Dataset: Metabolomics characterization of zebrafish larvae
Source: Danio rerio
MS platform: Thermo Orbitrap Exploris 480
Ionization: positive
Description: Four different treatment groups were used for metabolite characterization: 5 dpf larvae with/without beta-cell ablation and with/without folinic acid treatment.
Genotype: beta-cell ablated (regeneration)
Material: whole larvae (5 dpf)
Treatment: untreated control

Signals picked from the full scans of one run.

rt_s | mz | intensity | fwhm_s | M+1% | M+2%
456 | 283.045 | 2.7e5 | 5 | - | -
456 | 118.123 | 2.2e5 | 12 | - | -
456 | 515.329 | 1.9e5 | 6 | - | -
456 | 888.457 | 1.8e5 | 10 | - | -
456 | 174.132 | 8.1e4 | 5 | - | -
457 | 197.129 | 3.1e5 | 6 | - | -
457 | 291.130 | 3.0e5 | 5 | - | -
457 | 246.110 | 2.7e5 | 5 | - | -
457 | 217.118 | 2.0e5 | 6 | - | -
457 | 164.008 | 1.7e5 | 5 | - | -
457 | 129.066 | 1.2e5 | 5 | - | -
457 | 78.067 | 9.7e4 | 8 | - | -
458 | 523.998 | 6.2e5 | 7 | - | -
458 | 228.143 | 3.0e5 | 5 | 16 | -
458 | 534.173 | 1.1e5 | 5 | - | -
458 | 514.299 | 9.7e4 | 5 | - | -
458 | 107.065 | 9.0e4 | 5 | - | -
458 | 173.128 | 7.0e5 | 5 | - | -
458 | 109.081 | 5.3e5 | 5 | - | -
458 | 389.180 | 4.3e5 | 5 | - | -
458 | 539.017 | 3.2e5 | 6 | - | -
458 | 231.170 | 2.7e5 | 5 | - | -
458 | 187.108 | 2.6e5 | 7 | - | -
458 | 502.216 | 1.6e5 | 3 | - | -
458 | 152.071 | 1.6e5 | 4 | - | -
458 | 227.139 | 1.4e5 | 5 | - | -
458 | 399.129 | 1.3e5 | 3 | - | -
458 | 385.220 | 1.3e5 | 4 | - | -
458 | 243.109 | 1.2e5 | 8 | - | -
458 | 105.068 | 1.0e5 | 4 | - | -
458 | 207.053 | 9.2e4 | 6 | - | -
458 | 425.044 | 8.5e4 | 5 | - | -
458 | 237.012 | 7.9e4 | 5 | - | -
458 | 91.070 | 7.7e4 | 3 | - | -
459 | 191.103 | 7.9e5 | 4 | 7 | -
459 | 296.066 | 6.4e5 | 4 | - | -
459 | 79.043 | 4.5e5 | 5 | - | -
459 | 252.145 | 4.3e5 | 5 | - | -
459 | 323.075 | 4.0e5 | 11 | - | -
459 | 181.106 | 3.3e5 | 3 | - | -
459 | 332.145 | 2.7e5 | 5 | - | -
459 | 391.182 | 2.2e5 | 4 | - | -
459 | 296.091 | 2.1e5 | 3 | - | -
459 | 115.087 | 1.5e5 | 21 | - | -
459 | 340.100 | 1.4e5 | 3 | - | -
459 | 124.997 | 1.0e5 | 4 | - | -
459 | 218.114 | 1.0e5 | 4 | - | -
459 | 453.132 | 9.1e4 | 3 | - | -
459 | 204.129 | 8.1e4 | 11 | - | -
460 | 520.157 | 6.0e5 | 4 | - | -
460 | 191.147 | 3.7e5 | 3 | - | -
460 | 454.135 | 3.7e5 | 3 | - | -
460 | 367.149 | 3.5e5 | 3 | - | -
460 | 166.115 | 3.3e5 | 3 | - | -
460 | 189.123 | 3.3e5 | 4 | - | -
460 | 166.102 | 2.7e5 | 3 | - | -
460 | 176.128 | 2.6e5 | 8 | - | -
460 | 125.000 | 2.5e5 | 4 | - | -
460 | 177.087 | 1.9e5 | 4 | - | -
460 | 270.110 | 1.7e5 | 3 | - | -
460 | 316.162 | 1.6e5 | 3 | - | -
460 | 377.167 | 1.5e5 | 5 | - | -
460 | 294.145 | 1.5e5 | 4 | - | -
460 | 199.144 | 1.4e5 | 7 | - | -
460 | 261.102 | 1.4e5 | 4 | - | -
460 | 288.096 | 1.3e5 | 7 | - | -
460 | 335.122 | 1.2e5 | 7 | - | -
460 | 459.146 | 1.2e5 | 5 | - | -
460 | 507.133 | 1.1e5 | 3 | - | -
460 | 199.001 | 8.8e4 | 14 | - | -
460 | 138.079 | 8.1e4 | 5 | - | -
460 | 87.092 | 1.2e5 | 5 | - | -
460 | 519.155 | 1.2e5 | 5 | - | -
461 | 153.090 | 1.1e5 | 7 | - | -
461 | 130.043 | 8.9e4 | 3 | - | -
462 | 441.176 | 6.4e5 | 4 | 13 | -
462 | 89.055 | 1.5e5 | 7 | - | -
462 | 293.146 | 1.2e5 | 5 | - | -
462 | 86.096 | 1.1e5 | 5 | - | -
462 | 102.091 | 2.0e5 | 21 | - | -
462 | 171.076 | 8.8e4 | 7 | - | -
462 | 135.060 | 8.2e4 | 7 | - | -
463 | 148.074 | 5.8e5 | 5 | - | -
463 | 153.084 | 5.0e5 | 7 | - | -
463 | 85.076 | 4.8e5 | 5 | - | -
463 | 275.081 | 1.6e5 | 4 | - | -
463 | 331.093 | 9.0e4 | 5 | - | -
464 | 206.055 | 7.5e5 | 7 | - | -
464 | 405.209 | 7.2e5 | 5 | 17 | -
464 | 440.120 | 6.1e5 | 6 | - | -
464 | 198.052 | 3.6e5 | 4 | - | -
464 | 76.076 | 2.9e5 | 6 | - | -
464 | 399.129 | 2.6e5 | 4 | - | -
464 | 375.224 | 2.6e5 | 5 | 25 | -
464 | 362.133 | 2.2e5 | 5 | - | -
464 | 147.086 | 2.1e5 | 7 | - | -
464 | 238.045 | 2.1e5 | 6 | - | -
464 | 242.115 | 1.9e5 | 5 | - | -
464 | 229.067 | 1.7e5 | 8 | - | -
464 | 185.071 | 1.6e5 | 7 | - | -
464 | 341.128 | 1.6e5 | 6 | - | -
464 | 315.115 | 1.4e5 | 7 | - | -
464 | 325.092 | 1.3e5 | 6 | - | -
464 | 304.162 | 1.3e5 | 6 | - | -
464 | 222.077 | 1.2e5 | 4 | - | -
464 | 439.117 | 1.2e5 | 6 | - | -
464 | 654.072 | 1.1e5 | 6 | - | -
464 | 147.091 | 8.9e4 | 5 | - | -
464 | 210.072 | 8.7e4 | 7 | - | -
464 | 169.058 | 5.9e5 | 7 | - | -
464 | 385.129 | 4.3e5 | 5 | 23 | -
464 | 213.124 | 4.1e5 | 5 | - | -
464 | 222.029 | 2.5e5 | 7 | - | -
464 | 256.150 | 2.3e5 | 5 | - | -
464 | 196.073 | 1.4e5 | 6 | - | -
464 | 204.098 | 1.3e5 | 5 | - | -
464 | 152.081 | 1.1e5 | 14 | - | -
464 | 86.096 | 1.1e5 | 15 | - | -
464 | 226.050 | 1.0e5 | 7 | - | -
464 | 361.198 | 9.4e4 | 5 | - | -
464 | 185.032 | 9.2e4 | 6 | - | -
464 | 369.213 | 8.6e4 | 5 | - | -
464 | 203.103 | 8.3e4 | 5 | - | -
464 | 128.118 | 8.0e4 | 7 | - | -
465 | 100.063 | 5.7e5 | 3 | - | -
465 | 99.055 | 2.9e5 | 3 | - | -
465 | 140.082 | 2.5e5 | 3 | - | -
465 | 276.155 | 1.6e5 | 5 | - | -
465 | 72.068 | 1.5e5 | 5 | - | -
465 | 322.187 | 1.5e5 | 6 | - | -
465 | 83.060 | 1.2e5 | 25 | - | -
465 | 163.098 | 1.2e5 | 9 | - | -
465 | 137.082 | 1.2e5 | 3 | - | -
465 | 100.039 | 1.1e5 | 5 | - | -
465 | 99.079 | 1.0e5 | 6 | - | -
465 | 113.071 | 8.4e4 | 6 | - | -
466 | 361.183 | 3.3e5 | 5 | 15 | -
466 | 258.145 | 2.7e5 | 5 | - | -
466 | 203.139 | 2.3e5 | 15 | - | -
466 | 171.113 | 9.2e4 | 4 | - | -
466 | 432.122 | 4.4e5 | 5 | 23 | -
466 | 88.039 | 3.5e5 | 5 | - | -
466 | 259.085 | 2.4e5 | 8 | - | -
466 | 262.051 | 1.9e5 | 13 | - | -
466 | 418.230 | 1.7e5 | 5 | 27 | -
466 | 267.070 | 1.6e5 | 7 | - | -
466 | 377.203 | 1.5e5 | 5 | 18 | -
466 | 110.057 | 1.3e5 | 6 | - | -
466 | 327.112 | 7.9e4 | 10 | - | -
467 | 139.068 | 5.3e5 | 8 | - | -
467 | 389.215 | 4.2e5 | 5 | 16 | -
467 | 185.114 | 2.0e5 | 5 | - | -
467 | 163.071 | 1.7e5 | 6 | - | -
467 | 277.109 | 1.6e5 | 7 | - | -
467 | 285.176 | 1.1e5 | 8 | - | -
467 | 384.150 | 1.1e5 | 5 | - | -
467 | 371.113 | 1.1e5 | 8 | - | -
467 | 182.092 | 9.1e4 | 16 | - | -
468 | 242.135 | 5.1e5 | 6 | - | -
468 | 168.077 | 4.0e5 | 13 | - | -
468 | 87.055 | 3.4e5 | 8 | - | -
468 | 441.155 | 2.7e5 | 6 | 21 | -
468 | 333.177 | 2.6e5 | 6 | 13 | -
468 | 173.092 | 2.4e5 | 10 | - | -
468 | 260.102 | 1.6e5 | 7 | - | -
468 | 376.129 | 1.1e5 | 6 | - | -
468 | 241.132 | 9.1e4 | 5 | - | -
471 | 227.114 | 1.1e5 | 6 | - | -
471 | 264.119 | 6.3e5 | 5 | 11 | -
471 | 198.087 | 4.6e5 | 19 | - | -
471 | 192.123 | 2.7e5 | 19 | 8 | -
471 | 363.188 | 2.6e5 | 5 | 14 | -
471 | 282.156 | 2.3e5 | 6 | 11 | -
471 | 159.088 | 2.1e5 | 6 | - | -
471 | 386.113 | 2.0e5 | 6 | - | -
471 | 367.066 | 1.8e5 | 26 | - | -
471 | 190.082 | 1.8e5 | 4 | - | -
471 | 142.035 | 1.6e5 | 68 | - | -
471 | 384.129 | 1.1e5 | 9 | - | -
471 | 264.090 | 8.9e4 | 8 | - | -
472 | 247.094 | 2.2e5 | 13 | 11 | -
472 | 101.017 | 1.0e5 | 14 | - | -
473 | 88.076 | 7.7e5 | 11 | 4 | -
473 | 114.066 | 6.4e5 | 10 | - | -
473 | 475.177 | 2.4e5 | 6 | - | -
473 | 253.130 | 2.3e5 | 15 | - | -
473 | 116.071 | 1.9e5 | 15 | - | -
473 | 448.166 | 1.4e5 | 5 | 18 | -
473 | 152.057 | 9.5e4 | 25 | - | -
473 | 223.054 | 9.3e4 | 13 | - | -
473 | 248.113 | 9.2e4 | 6 | - | -
473 | 174.087 | 8.8e4 | 12 | - | -
474 | 266.124 | 5.4e5 | 6 | 10 | -
474 | 325.113 | 4.8e5 | 5 | 13 | -
474 | 381.080 | 2.9e5 | 6 | 14 | -
474 | 85.028 | 2.8e5 | 5 | - | -
474 | 310.176 | 2.2e5 | 8 | - | -
474 | 388.181 | 1.9e5 | 5 | - | -
474 | 163.060 | 1.7e5 | 5 | - | -
474 | 145.050 | 1.5e5 | 5 | - | -
474 | 286.140 | 1.5e5 | 7 | - | -
474 | 97.028 | 1.4e5 | 5 | - | -
474 | 460.240 | 1.2e5 | 6 | - | -
474 | 244.140 | 1.2e5 | 7 | - | -
474 | 246.206 | 1.1e5 | 19 | - | -
474 | 374.166 | 8.5e4 | 4 | - | -
474 | 127.039 | 7.7e4 | 6 | - | -
475 | 87.092 | 2.4e5 | 4 | - | -
475 | 103.087 | 2.2e5 | 5 | - | -
475 | 130.097 | 1.0e5 | 19 | - | -
475 | 128.118 | 9.1e4 | 5 | - | -
476 | 359.193 | 6.2e5 | 5 | 17 | -
476 | 303.031 | 1.7e5 | 7 | - | -
476 | 393.250 | 1.3e5 | 6 | - | -
476 | 216.134 | 1.0e5 | 5 | - | -
476 | 373.208 | 9.9e4 | 5 | - | -
477 | 339.176 | 6.4e5 | 6 | 16 | 3
477 | 170.092 | 3.8e5 | 11 | - | -
477 | 408.232 | 1.7e5 | 6 | - | -
477 | 157.074 | 1.6e5 | 25 | - | -
477 | 364.703 | 1.4e5 | 6 | 49 | -
477 | 280.128 | 1.2e5 | 6 | - | -
477 | 252.109 | 1.1e5 | 12 | - | -
477 | 387.199 | 1.0e5 | 6 | - | -
477 | 213.098 | 1.0e5 | 6 | - | -
477 | 122.081 | 8.9e4 | 20 | - | -
478 | 81.045 | 6.6e5 | 6 | - | -
478 | 304.162 | 6.0e5 | 5 | 13 | -
478 | 320.184 | 3.9e5 | 5 | - | -
478 | 294.181 | 1.8e5 | 6 | 19 | -
478 | 338.145 | 1.2e5 | 13 | 21 | -
478 | 351.176 | 1.1e5 | 6 | - | -
478 | 371.187 | 1.1e5 | 6 | - | -
478 | 270.100 | 9.6e4 | 6 | - | -
478 | 391.194 | 7.9e4 | 6 | - | -
479 | 111.055 | 4.2e5 | 11 | 6 | -
479 | 108.056 | 2.2e5 | 13 | - | -
479 | 280.139 | 2.1e5 | 7 | 12 | -
480 | 110.071 | 5.3e5 | 25 | 5 | -
480 | 290.184 | 4.3e5 | 5 | - | -
480 | 340.198 | 1.8e5 | 6 | 18 | -
480 | 377.146 | 1.1e5 | 6 | - | -
480 | 289.180 | 9.9e4 | 5 | - | -
482 | 274.013 | 1.1e5 | 59 | - | -
482 | 158.012 | 1.1e5 | 78 | - | -
482 | 284.122 | 1.1e5 | 6 | - | -
482 | 165.088 | 1.0e5 | 25 | - | -
482 | 305.229 | 9.6e4 | 6 | - | -
483 | 114.066 | 6.7e5 | 18 | - | -
483 | 272.018 | 2.7e5 | 60 | - | -
483 | 104.102 | 1.0e5 | 3 | - | -
483 | 243.074 | 8.5e4 | 7 | - | -
484 | 100.063 | 1.9e5 | 13 | - | -
484 | 640.403 | 7.8e4 | 7 | 32 | -
485 | 104.102 | 1.9e5 | 6 | - | -
485 | 295.150 | 1.5e5 | 6 | 17 | -
485 | 105.104 | 1.0e5 | 6 | - | -
487 | 268.104 | 1.4e5 | 26 | 13 | -
487 | 230.158 | 1.2e5 | 6 | - | -
487 | 385.726 | 1.0e5 | 8 | 51 | -
487 | 260.197 | 6.8e5 | 16 | 12 | -
487 | 241.130 | 2.4e5 | 5 | 13 | -
488 | 116.107 | 3.7e5 | 5 | - | -
488 | 540.264 | 1.3e5 | 5 | - | -
488 | 276.192 | 1.3e5 | 6 | 14 | -
489 | 129.102 | 9.7e4 | 13 | - | -
489 | 289.162 | 8.8e4 | 6 | - | -
489 | 261.156 | 1.2e5 | 6 | 16 | -
489 | 522.203 | 7.8e4 | 6 | - | -
491 | 104.103 | 2.1e5 | 11 | - | -
492 | 87.092 | 2.2e5 | 3 | - | -
492 | 104.111 | 2.1e5 | 12 | - | -
492 | 163.098 | 1.1e5 | 3 | - | -
492 | 246.108 | 5.7e5 | 6 | - | -
492 | 116.107 | 5.5e5 | 10 | 7 | -
492 | 249.107 | 1.6e5 | 6 | - | -
492 | 237.090 | 1.5e5 | 6 | 13 | -
492 | 278.994 | 1.1e5 | 7 | - | -
492 | 245.105 | 1.0e5 | 7 | - | -
493 | 239.150 | 3.0e5 | 9 | 13 | -
493 | 269.093 | 2.9e5 | 8 | - | -
493 | 148.133 | 1.2e5 | 14 | - | -
493 | 182.110 | 8.7e4 | 6 | - | -
493 | 276.167 | 8.5e4 | 6 | - | -
494 | 199.117 | 7.8e5 | 6 | - | -
494 | 245.057 | 5.2e5 | 9 | 8 | 6
494 | 199.123 | 1.3e5 | 6 | - | -
494 | 198.114 | 1.3e5 | 8 | - | -
494 | 222.102 | 4.4e5 | 7 | - | -
494 | 248.160 | 1.2e5 | 6 | 13 | -
495 | 242.642 | 1.7e5 | 6 | 21 | -
497 | 81.045 | 5.3e5 | 6 | - | -
498 | 178.059 | 1.8e5 | 53 | - | -
498 | 90.091 | 1.7e5 | 17 | - | -
499 | 262.151 | 5.7e5 | 5 | 10 | -
500 | 428.262 | 1.5e5 | 7 | 22 | -
500 | 708.337 | 8.6e4 | 6 | - | -
500 | 279.157 | 8.0e4 | 13 | 16 | -
501 | 234.145 | 1.6e5 | 7 | 12 | -
502 | 120.102 | 6.3e5 | 3 | - | -
503 | 177.135 | 1.8e5 | 21 | - | -
503 | 100.063 | 1.7e5 | 12 | - | -
503 | 215.125 | 8.3e4 | 18 | - | -
504 | 275.172 | 9.8e4 | 5 | - | -
505 | 81.045 | 4.9e5 | 13 | - | -
506 | 246.181 | 1.7e5 | 13 | 10 | -
507 | 269.959 | 1.1e5 | 6 | - | -
507 | 183.024 | 9.0e4 | 18 | - | -
507 | 271.957 | 8.3e4 | 17 | - | -
509 | 276.167 | 3.2e5 | 6 | 11 | -
510 | 203.175 | 8.8e4 | 7 | 12 | -
511 | 100.063 | 2.4e5 | 5 | - | -
511 | 99.075 | 1.6e5 | 10 | - | -
514 | 242.208 | 2.0e5 | 11 | - | -
514 | 246.156 | 1.6e5 | 7 | 8 | -
517 | 164.128 | 2.2e5 | 8 | 9 | -
517 | 248.161 | 2.1e5 | 6 | 12 | -
518 | 262.151 | 1.3e5 | 7 | 9 | -
520 | 204.134 | 2.1e5 | 25 | - | -
520 | 232.140 | 1.2e5 | 7 | - | -
521 | 81.045 | 4.6e5 | 3 | - | -
521 | 289.162 | 1.4e5 | 7 | 9 | -
522 | 218.150 | 1.0e5 | 7 | - | -
523 | 275.172 | 8.0e4 | 6 | - | -
523 | 128.118 | 7.9e4 | 32 | - | -
523 | 138.129 | 7.1e5 | 10 | - | -
523 | 104.992 | 1.5e5 | 45 | - | -
523 | 161.114 | 1.5e5 | 10 | - | -
524 | 81.045 | 4.0e5 | 4 | - | -
525 | 181.029 | 2.8e5 | 35 | - | -
525 | 234.145 | 1.1e5 | 7 | - | -
525 | 121.109 | 4.4e5 | 9 | - | -
525 | 244.166 | 1.9e5 | 10 | - | -
525 | 137.125 | 1.5e5 | 9 | - | -
525 | 138.135 | 1.2e5 | 10 | - | -
525 | 77.091 | 8.1e4 | 12 | - | -
528 | 117.102 | 3.8e5 | 11 | 6 | -
528 | 100.076 | 2.0e5 | 10 | - | -
528 | 261.156 | 8.0e4 | 6 | - | -
529 | 81.045 | 4.1e5 | 3 | - | -
529 | 194.118 | 8.0e4 | 27 | - | -
529 | 85.076 | 6.9e5 | 32 | - | -
529 | 87.092 | 3.2e5 | 15 | - | -
532 | 130.097 | 1.4e5 | 27 | - | -
534 | 103.087 | 2.4e5 | 24 | - | -
534 | 102.055 | 1.1e5 | 9 | - | -
535 | 106.086 | 8.5e4 | 10 | - | -
539 | 192.123 | 8.6e4 | 9 | - | -
539 | 246.156 | 2.6e5 | 5 | 8 | -
539 | 218.150 | 1.5e5 | 5 | 9 | -
542 | 196.878 | 8.0e4 | 4 | - | -
542 | 78.956 | 7.9e4 | 5 | - | -
542 | 160.901 | 3.8e5 | 4 | - | -
542 | 156.042 | 2.9e5 | 4 | - | -
542 | 274.910 | 1.3e5 | 4 | - | -
542 | 194.033 | 1.0e5 | 7 | - | -
543 | 174.896 | 3.8e5 | 6 | - | -
543 | 119.925 | 2.1e5 | 4 | - | -
545 | 276.868 | 2.4e5 | 6 | - | -
545 | 456.791 | 1.0e5 | 9 | - | -
545 | 177.879 | 9.6e4 | 6 | - | -
547 | 140.082 | 1.4e5 | 3 | - | -
547 | 512.874 | 7.0e5 | 8 | - | -
547 | 610.852 | 6.4e5 | 3 | - | -
547 | 810.762 | 6.0e5 | 9 | - | -
547 | 728.800 | 5.8e5 | 7 | 20 | 26
547 | 374.827 | 5.4e5 | 5 | - | -
547 | 500.817 | 5.2e5 | 10 | - | -
547 | 616.808 | 5.1e5 | 3 | - | -
547 | 515.836 | 4.9e5 | 6 | - | -
547 | 764.737 | 4.8e5 | 6 | 34 | 86
547 | 826.777 | 4.4e5 | 3 | - | -
547 | 416.894 | 4.4e5 | 4 | - | -
547 | 486.838 | 3.8e5 | 5 | - | -
547 | 472.805 | 3.5e5 | 8 | - | -
547 | 862.716 | 3.0e5 | 8 | - | -
547 | 600.793 | 2.9e5 | 12 | - | -
547 | 727.805 | 2.6e5 | 9 | - | -
547 | 697.779 | 2.3e5 | 8 | - | -
547 | 708.829 | 2.3e5 | 7 | - | -
547 | 498.859 | 2.3e5 | 8 | - | -
547 | 612.847 | 2.1e5 | 7 | - | -
547 | 632.822 | 2.1e5 | 7 | - | -
547 | 570.780 | 2.1e5 | 6 | - | -
547 | 750.723 | 1.7e5 | 8 | - | -
547 | 234.897 | 1.6e5 | 3 | - | -
547 | 848.699 | 1.6e5 | 11 | - | -
547 | 738.761 | 1.4e5 | 9 | - | -
547 | 752.720 | 1.3e5 | 8 | - | -
547 | 376.930 | 1.2e5 | 6 | - | -
547 | 744.771 | 1.2e5 | 8 | - | -
547 | 388.861 | 1.2e5 | 10 | - | -
547 | 180.872 | 1.1e5 | 10 | - | -
547 | 360.811 | 1.1e5 | 8 | - | -
547 | 72.068 | 9.1e4 | 4 | - | -
547 | 111.079 | 7.7e4 | 6 | - | -
548 | 100.063 | 3.2e5 | 4 | - | -
548 | 400.882 | 1.9e5 | 12 | - | -
548 | 795.754 | 1.7e5 | 6 | - | -
548 | 85.040 | 8.1e4 | 5 | - | -
